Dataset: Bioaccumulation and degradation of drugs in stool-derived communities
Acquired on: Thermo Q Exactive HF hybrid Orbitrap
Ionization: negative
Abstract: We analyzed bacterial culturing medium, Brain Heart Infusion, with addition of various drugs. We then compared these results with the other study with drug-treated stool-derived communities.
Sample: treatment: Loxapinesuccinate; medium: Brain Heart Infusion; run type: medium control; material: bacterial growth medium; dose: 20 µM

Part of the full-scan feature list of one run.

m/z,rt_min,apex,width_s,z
460.205,2.89,3.6e5,7,-
276.139,2.89,3.1e5,2,-
487.216,2.89,2.6e5,3,-
547.289,2.89,2.4e5,2,-
375.152,2.89,2.4e5,2,-
348.141,2.89,2.4e5,2,-
201.124,2.89,2.1e5,4,-
418.166,2.89,1.5e5,2,-
515.266,2.89,1.4e5,2,-
246.109,2.89,8.3e5,2,-
253.131,2.89,7.1e5,2,-
473.091,2.89,6.3e5,2,-
178.072,2.89,5.5e5,2,-
677.339,2.89,4.9e5,2,-
544.226,2.89,4.2e5,2,1
206.067,2.89,3.4e5,2,-
343.162,2.89,3.1e5,2,-
329.194,2.89,2.5e5,2,-
218.067,2.89,2.2e5,5,-
267.072,2.89,1.6e5,2,-
273.121,2.89,1.4e5,3,-
115.003,2.90,1.1e6,2,-
161.056,2.90,1.1e6,3,-
537.063,2.90,6.1e5,2,-
191.011,2.90,5.3e5,2,-
114.019,2.90,5.2e5,2,-
371.157,2.90,4.3e5,2,-
133.027,2.90,3.9e5,2,-
185.056,2.90,3.8e5,2,-
543.690,2.90,3.8e5,2,-
236.023,2.90,3.4e5,2,-
198.991,2.90,3.1e5,2,-
405.071,2.90,2.9e5,3,-
336.168,2.90,2.5e5,2,-
543.243,2.90,2.4e5,2,-
400.232,2.90,2.4e5,3,-
457.135,2.90,1.9e5,2,-
166.965,2.90,1.8e5,3,-
257.126,2.91,4.5e5,3,-
415.124,2.91,3.6e5,2,-
301.044,2.91,3.2e5,2,-
559.238,2.91,3.0e5,5,-
310.152,2.91,2.4e5,3,-
80.963,2.91,1.8e5,2,-
71.013,2.91,1.5e5,7,-
322.045,2.91,1.3e6,3,-
483.294,2.91,1.0e6,2,1
158.925,2.91,6.0e5,2,-
308.162,2.91,5.0e5,2,-
420.022,2.91,4.8e5,2,-
257.114,2.91,4.6e5,2,-
488.878,2.91,4.5e5,2,-
581.272,2.91,4.0e5,2,-
197.895,2.91,3.8e5,2,-
294.928,2.91,3.7e5,2,-
187.941,2.91,3.6e5,2,-
210.962,2.91,3.6e5,2,-
264.147,2.91,3.2e5,2,-
204.015,2.91,3.1e5,2,-
96.701,2.91,2.9e5,2,-
112.936,2.91,2.2e5,2,-
443.192,2.91,2.2e5,2,-
355.102,2.91,2.1e5,2,-
202.083,2.92,8.5e5,3,-
303.131,2.92,7.3e5,3,-
342.143,2.92,6.3e5,2,-
443.632,2.92,6.0e5,2,2
97.238,2.92,3.2e5,2,-
331.055,2.92,2.9e5,2,-
178.940,2.92,2.8e5,2,-
376.136,2.92,2.6e5,2,-
401.108,2.92,2.5e5,2,-
412.113,2.92,2.5e5,3,-
314.906,2.92,1.4e5,2,-
402.092,2.92,1.4e5,2,-
301.188,2.93,3.8e5,5,-
164.956,2.93,3.4e5,3,-
358.065,2.93,2.5e5,2,-
238.002,2.93,2.4e5,2,-
364.065,2.93,2.4e5,2,-
216.928,2.93,2.3e5,2,-
277.033,2.93,2.0e5,2,-
406.076,2.93,1.9e5,3,-
203.019,2.93,1.8e5,2,-
87.008,2.94,7.0e5,2,-
199.001,2.94,2.1e5,5,-
270.157,2.94,2.0e5,3,-
332.110,2.94,1.7e5,5,-
274.105,2.94,1.5e6,3,1
369.058,2.94,8.5e5,2,-
673.270,2.94,7.7e5,3,-
383.059,2.94,7.2e5,2,-
328.174,2.94,7.1e5,2,-
300.049,2.94,6.7e5,2,-
433.158,2.94,6.6e5,3,-
543.171,2.94,6.5e5,2,-
423.163,2.94,5.6e5,3,-
236.077,2.94,5.2e5,4,-
362.121,2.94,4.8e5,4,-
297.083,2.94,3.2e5,2,-
